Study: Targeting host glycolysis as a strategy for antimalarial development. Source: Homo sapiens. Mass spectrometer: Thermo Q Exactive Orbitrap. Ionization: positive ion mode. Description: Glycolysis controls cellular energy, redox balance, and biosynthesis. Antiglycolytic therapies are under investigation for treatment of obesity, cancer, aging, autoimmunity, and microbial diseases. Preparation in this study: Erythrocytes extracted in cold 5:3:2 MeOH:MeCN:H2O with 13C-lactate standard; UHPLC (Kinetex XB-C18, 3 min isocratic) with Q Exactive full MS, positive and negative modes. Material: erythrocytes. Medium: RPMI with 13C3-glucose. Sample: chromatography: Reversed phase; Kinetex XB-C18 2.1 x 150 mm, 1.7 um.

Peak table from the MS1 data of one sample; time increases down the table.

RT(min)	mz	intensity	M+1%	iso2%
0.06	131.123	8.1e4	-	-
0.06	148.116	5.5e4	-	-
0.06	117.074	4.5e4	-	-
0.08	100.080	6.9e4	-	-
0.08	371.316	5.0e4	-	-
0.08	188.128	4.7e4	-	-
0.09	116.079	4.9e4	-	-
0.11	131.123	7.0e4	-	-
0.11	100.080	6.9e4	-	-
0.14	180.066	5.8e4	-	-
0.15	71.086	5.0e4	-	-
0.15	182.081	5.0e4	-	-
0.16	172.097	6.7e4	-	-
0.16	103.059	6.2e4	-	-
0.16	178.058	5.7e4	-	-
0.16	159.031	5.6e4	-	-
0.16	97.077	5.1e4	-	-
0.18	90.508	7.7e4	-	-
0.18	120.045	5.6e4	-	-
0.19	162.949	7.6e4	-	-
0.19	139.963	6.0e4	-	-
0.19	85.041	5.8e4	-	-
0.20	193.144	5.1e4	-	-
0.23	87.005	6.8e4	-	-
0.24	211.206	5.5e4	-	-
0.25	142.050	6.0e4	-	-
0.25	126.092	6.0e4	-	-
0.25	174.132	5.8e4	-	-
0.25	210.933	5.6e4	-	-
0.26	131.123	8.2e4	-	-
0.26	327.008	6.6e4	-	-
0.26	155.118	5.6e4	-	-
0.26	116.079	5.5e4	-	-
0.28	157.061	5.4e4	-	-
0.31	192.160	6.2e4	-	-
0.31	120.045	4.8e4	-	-
0.32	159.964	5.8e4	-	-
0.33	162.949	6.8e4	-	-
0.33	134.060	5.7e4	-	-
0.34	88.507	5.8e4	-	-
0.34	180.984	5.7e4	-	-
0.35	131.114	9.2e4	-	-
0.35	223.944	9.1e4	-	-
0.35	307.083	7.3e4	-	-
0.35	234.957	7.2e4	-	-
0.35	126.925	6.8e4	-	-
0.35	329.005	5.7e4	-	-
0.35	145.035	5.6e4	-	-
0.37	377.263	5.2e4	-	-
0.38	157.086	5.3e4	-	-
0.38	150.951	4.7e4	-	-
0.39	175.112	6.1e4	-	-
0.40	131.123	7.1e4	-	-
0.41	183.175	6.3e4	-	-
0.41	180.066	5.2e4	-	-
0.42	152.128	8.5e4	-	-
0.42	193.144	7.1e4	-	-
0.42	213.142	5.1e4	-	-
0.42	142.050	5.1e4	-	-
0.42	184.961	4.8e4	-	-
0.43	189.066	5.7e4	-	-
0.44	192.160	5.0e4	-	-
0.46	97.077	5.1e4	-	-
0.47	101.035	5.6e4	-	-
0.47	223.169	5.4e4	-	-
0.47	144.957	5.4e4	-	-
0.48	209.190	6.4e4	-	-
0.48	327.008	6.3e4	-	-
0.48	180.984	5.7e4	-	-
0.48	129.979	5.1e4	-	-
0.49	82.538	5.9e4	-	-
0.49	174.132	5.1e4	-	-
0.51	102.536	8.5e4	-	-
0.51	85.041	6.4e4	-	-
0.51	329.005	5.8e4	-	-
0.51	157.061	5.8e4	-	-
0.53	117.935	6.1e4	-	-
0.55	181.951	6.7e4	-	-
0.55	98.014	4.9e4	-	-
0.56	129.979	6.1e4	-	-
0.56	236.957	6.0e4	-	-
0.56	213.142	5.1e4	-	-
0.57	101.097	5.4e4	-	-
0.58	159.962	6.1e4	-	-
0.58	185.129	5.8e4	-	-
0.58	114.965	4.8e4	-	-
0.59	89.941	6.4e4	-	-
0.59	169.061	5.8e4	-	-
0.59	182.081	5.4e4	-	-
0.60	157.086	5.5e4	-	-
0.60	131.071	5.2e4	-	-
0.61	173.078	1.7e5	-	-
0.61	129.053	1.0e5	-	-
0.61	114.967	5.4e4	-	-
0.62	98.962	7.7e4	-	-
0.62	161.060	6.2e4	-	-
0.63	122.547	2.1e5	-	-
0.65	145.035	7.2e4	-	-
0.65	168.066	6.1e4	-	-
0.65	140.046	5.6e4	-	-
0.65	189.066	5.5e4	-	-
0.66	392.288	6.5e4	-	-
0.66	239.089	5.9e4	-	-
0.66	130.131	5.3e4	-	-
0.67	88.507	5.4e4	-	-
0.68	329.005	5.8e4	-	-
0.68	141.055	4.8e4	-	-
0.69	129.055	9.0e4	-	-
0.69	182.093	6.2e4	-	-
0.69	178.058	6.2e4	-	-
0.69	162.998	5.7e4	-	-
0.70	97.077	5.3e4	-	-
0.71	131.123	8.0e4	-	-
0.72	116.002	9.4e4	-	-
0.72	102.536	8.1e4	-	-
0.72	98.014	6.2e4	-	-
0.72	236.957	5.9e4	-	-
0.74	141.984	1.5e5	-	-
0.74	139.018	1.1e5	-	-
0.74	111.040	8.4e4	-	-
0.74	192.160	6.5e4	-	-
0.75	186.981	2.2e5	-	-
0.75	217.957	1.9e5	-	-
0.75	140.996	1.2e5	-	-
0.75	139.963	1.1e5	-	-
0.75	145.955	9.9e4	-	-
0.75	210.933	9.6e4	-	-
0.75	87.005	8.5e4	-	-
0.75	178.946	8.0e4	-	-
0.75	121.967	7.0e4	-	-
0.75	136.105	5.8e4	-	-
0.75	181.097	5.8e4	-	-
0.75	100.113	5.8e4	-	-
0.75	165.128	5.2e4	-	-
0.76	303.058	2.1e5	-	-
0.76	238.928	1.0e5	-	-
0.76	234.957	8.4e4	-	-
0.76	202.988	7.5e4	-	-
0.76	129.979	7.4e4	-	-
0.76	131.114	6.5e4	-	-
0.76	180.984	5.6e4	-	-
0.76	157.974	5.6e4	-	-
0.76	162.949	5.2e4	-	-
0.76	186.113	5.1e4	-	-
0.77	111.092	6.5e4	-	-
0.77	148.116	6.5e4	-	-
0.77	126.092	5.3e4	-	-
0.78	184.961	5.5e4	-	-
0.79	189.128	5.8e4	-	-
0.79	100.087	5.0e4	-	-
0.79	169.061	4.9e4	-	-
0.80	117.070	7.6e4	-	-
0.80	204.967	7.0e4	-	-
0.80	236.939	6.8e4	-	-
0.80	120.045	6.1e4	-	-
0.80	173.117	5.9e4	-	-
0.80	170.081	5.9e4	-	-
0.80	150.055	5.9e4	-	-
0.80	117.935	5.8e4	-	-
0.80	158.118	5.5e4	-	-
0.81	189.066	5.7e4	-	-
0.81	165.066	4.6e4	-	-
0.82	163.965	1.2e5	-	-
0.82	136.953	1.1e5	-	-
0.82	133.975	8.9e4	-	-
0.82	86.033	8.6e4	-	-
0.82	150.014	8.5e4	-	-
0.82	131.123	7.1e4	-	-
0.82	85.041	6.1e4	-	-
0.82	185.129	5.8e4	-	-
0.84	307.083	8.2e4	-	-
0.84	139.058	6.4e4	-	-
0.85	116.962	5.2e4	-	-
0.86	103.059	5.4e4	-	-
0.86	126.092	5.0e4	-	-
0.88	211.206	4.8e4	-	-
0.88	219.196	4.8e4	-	-
0.89	102.536	8.0e4	-	-
0.89	140.045	6.1e4	-	-
0.89	392.288	5.3e4	-	-
0.89	236.957	5.3e4	-	-
0.90	182.093	6.1e4	-	-
0.91	245.079	9.8e4	-	-
0.91	158.003	8.4e4	-	-
0.91	108.081	5.9e4	-	-
0.93	79.026	2.6e5	-	-
0.93	349.054	1.0e5	-	-
0.93	131.123	7.5e4	-	-
0.95	140.962	1.1e5	-	-
0.95	72.938	9.3e4	-	-
0.95	178.058	7.3e4	-	-
0.95	255.232	6.3e4	-	-
0.95	114.965	5.9e4	-	-
0.96	79.025	2.6e5	-	-
0.96	116.090	7.1e4	-	-
0.96	227.983	5.4e4	-	-
0.97	112.967	7.7e4	-	-
0.99	198.209	1.5e5	-	-
1.00	162.968	1.2e5	-	-
1.00	225.996	1.0e5	-	-
1.00	100.015	9.3e4	-	-
1.01	184.970	2.8e5	-	-
1.01	145.010	2.5e5	-	-
1.01	221.931	1.9e5	-	-
1.01	143.078	1.7e5	-	-
1.01	156.975	1.7e5	-	-
1.01	120.981	1.7e5	-	-
1.01	227.945	1.5e5	-	-
1.01	204.051	1.4e5	-	-
1.01	202.980	1.3e5	-	-
1.01	162.974	1.2e5	-	-
1.01	185.984	1.0e5	-	-
1.01	184.867	9.5e4	-	-
1.02	149.030	2.8e5	-	-
1.02	186.061	2.8e5	-	-
1.02	124.025	2.7e5	-	-
1.02	102.116	2.6e5	-	-
1.02	285.155	2.6e5	-	-
1.02	115.012	2.5e5	-	-
1.02	183.062	2.4e5	-	-
1.02	170.030	2.4e5	-	-
1.02	293.971	2.4e5	-	-
1.02	190.020	2.3e5	-	-
1.02	96.535	2.2e5	-	-
1.02	255.939	2.2e5	-	-
1.02	103.051	2.0e5	-	-
1.02	189.023	1.9e5	-	-
1.02	263.010	1.9e5	-	-
1.02	200.041	1.8e5	-	-
1.02	175.045	1.7e5	-	-
1.02	154.005	1.6e5	-	-
1.02	132.051	1.6e5	-	-
1.02	234.181	1.5e5	-	-
1.02	91.028	1.5e5	-	-
1.02	193.082	1.5e5	-	-
1.02	147.025	1.4e5	-	-
1.02	113.538	1.4e5	-	-
1.02	195.062	1.3e5	-	-
1.02	92.043	1.3e5	-	-
1.02	132.014	1.2e5	-	-
1.02	199.093	1.2e5	-	-
1.02	66.020	1.2e5	-	-
1.02	198.001	1.1e5	-	-
1.02	197.041	9.9e4	-	-
1.04	182.963	2.8e5	-	-
1.04	157.170	2.2e5	-	-
1.04	122.060	2.0e5	-	-
1.04	257.977	2.0e5	-	-
1.04	89.546	1.9e5	-	-
1.04	214.005	1.9e5	-	-
1.04	278.987	1.8e5	-	-
1.04	249.926	1.8e5	-	-
1.04	286.026	1.7e5	-	-
1.04	190.989	1.6e5	-	-
1.04	245.995	1.5e5	-	-
1.04	108.558	1.5e5	-	-
1.04	155.030	1.4e5	-	-
1.04	92.542	1.3e5	-	-
1.04	78.082	9.2e4	-	-
1.05	134.996	2.4e5	-	-
1.05	268.948	2.4e5	-	-
1.05	309.975	2.3e5	-	-
1.05	288.956	2.3e5	-	-
1.05	158.012	2.1e5	-	-
1.05	234.961	2.0e5	-	-
1.05	287.959	1.9e5	-	-
1.05	172.181	1.6e5	-	-
1.05	119.019	1.2e5	-	-
1.07	171.099	2.3e5	-	-
1.07	185.115	1.5e5	-	-
1.07	502.834	1.4e5	-	-
1.07	141.139	1.3e5	-	-
1.07	161.129	1.2e5	-	-
1.08	402.899	2.7e5	-	-
1.08	123.595	2.3e5	-	-
1.08	486.860	1.8e5	-	-
1.08	418.873	1.6e5	-	-
1.08	223.054	1.6e5	-	-
1.08	350.886	1.5e5	-	-
1.08	173.078	1.3e5	-	-
1.08	336.908	1.1e5	-	-
1.09	177.061	2.8e5	-	-
1.09	576.842	2.6e5	-	-
1.09	492.881	2.4e5	-	-
1.09	390.851	2.2e5	-	-
1.09	340.932	2.0e5	-	-
1.09	237.146	1.9e5	-	-
1.09	169.095	1.7e5	-	-
1.09	812.753	1.6e5	-	-
1.09	526.826	1.6e5	-	-
1.09	594.814	1.6e5	-	-
1.09	178.059	1.6e5	-	-
1.09	129.052	1.3e5	-	-
1.09	213.146	1.1e5	-	-
1.09	106.027	1.1e5	-	-
1.10	404.828	2.7e5	-	-
1.10	474.813	2.3e5	-	-
1.10	624.764	2.3e5	-	-
1.10	760.739	2.2e5	-	-
1.10	336.844	2.2e5	-	-
1.10	744.765	2.2e5	-	-
1.10	556.777	2.0e5	-	-
1.10	776.713	1.8e5	-	-
1.10	191.077	1.8e5	-	-
1.10	542.801	1.7e5	-	-
1.10	112.087	1.7e5	-	-
1.10	828.727	1.7e5	-	-
1.10	610.788	1.6e5	-	-
1.10	488.790	1.6e5	-	-
1.10	678.775	1.6e5	-	-
1.10	103.000	1.5e5	-	-
1.10	728.791	1.5e5	-	-
1.10	187.073	1.4e5	-	-
1.10	185.042	1.3e5	-	-
1.10	626.762	1.2e5	-	-
1.11	708.726	1.5e5	-	-
1.11	640.739	1.1e5	-	-
1.11	289.141	8.2e4	-	-
1.11	167.079	8.0e4	-	-
1.12	288.165	2.2e5	-	-
1.12	344.984	2.2e5	-	-
1.12	750.785	2.1e5	-	-
1.12	666.824	1.6e5	-	-
1.12	514.875	1.4e5	-	-
1.12	79.991	1.1e5	-	-
1.12	684.797	9.9e4	-	-
1.12	152.047	9.7e4	-	-
1.13	868.693	2.7e5	-	-
1.13	834.746	2.5e5	-	-
1.13	598.836	2.5e5	-	-
1.13	464.860	2.4e5	-	-
1.13	360.958	2.0e5	-	-
1.13	498.806	1.8e5	-	-
1.13	616.809	1.8e5	-	-
1.13	255.063	1.7e5	-	-
1.13	852.719	1.6e5	-	-
1.13	768.758	1.6e5	-	-
1.13	171.053	1.6e5	-	-
1.13	231.099	1.5e5	-	-
1.13	199.048	1.3e5	-	-
1.13	374.974	1.3e5	-	-
1.14	530.754	2.6e5	-	-
1.14	210.882	2.6e5	-	-
1.14	108.949	2.4e5	-	-
1.14	325.178	2.2e5	-	-
1.14	430.818	2.2e5	-	-
1.14	848.626	2.1e5	-	-
1.14	582.767	2.0e5	-	-
1.14	598.741	1.9e5	-	-
1.14	666.729	1.8e5	-	-
1.14	229.120	1.3e5	-	-
1.14	176.936	1.2e5	-	-
1.14	201.016	1.0e5	-	-
1.15	249.052	2.3e5	-	-
1.15	402.977	2.0e5	-	-
1.15	194.033	1.7e5	-	-
1.15	351.099	1.7e5	-	-
1.15	302.144	1.6e5	-	-
1.18	137.071	2.1e5	-	-
1.19	201.934	2.8e5	-	-
1.25	293.025	2.4e5	-	-
1.26	254.600	1.5e5	-	-
1.28	193.983	2.4e5	-	-
1.29	221.077	2.5e5	-	-
1.29	153.959	1.9e5	-	-
1.29	183.995	1.5e5	-	-
1.29	277.906	1.4e5	-	-
1.30	186.943	2.5e5	-	-
1.30	186.016	2.4e5	-	-
1.30	127.979	1.8e5	-	-
1.30	178.971	1.7e5	-	-
1.31	146.490	2.2e5	-	-
1.31	421.317	2.0e5	-	-
1.32	129.490	2.4e5	-	-
1.32	176.970	2.0e5	-	-
1.34	241.991	1.8e5	-	-
1.35	297.963	1.8e5	-	-
1.36	263.954	1.6e5	-	-
1.39	230.960	1.9e5	-	-
1.40	212.955	2.3e5	-	-
1.42	134.979	1.6e5	-	-
1.50	292.959	1.5e5	-	-
1.51	238.092	1.4e5	-	-
1.51	246.931	1.2e5	-	-
1.51	353.929	1.2e5	-	-
1.52	173.079	1.6e5	-	-
1.55	65.002	2.5e5	-	-
1.55	287.162	1.2e5	-	-
1.55	418.060	8.8e4	-	-
1.56	158.042	2.4e5	-	-
1.56	303.953	2.3e5	-	-
1.56	215.126	9.5e4	-	-
1.57	78.935	2.8e5	-	-
1.60	340.046	9.7e4	-	-
1.60	198.957	9.0e4	-	-
1.61	350.102	1.8e5	-	-
1.62	79.502	2.4e5	-	-
1.62	237.960	2.1e5	-	-
1.62	221.973	2.1e5	-	-
1.63	167.954	2.7e5	-	-
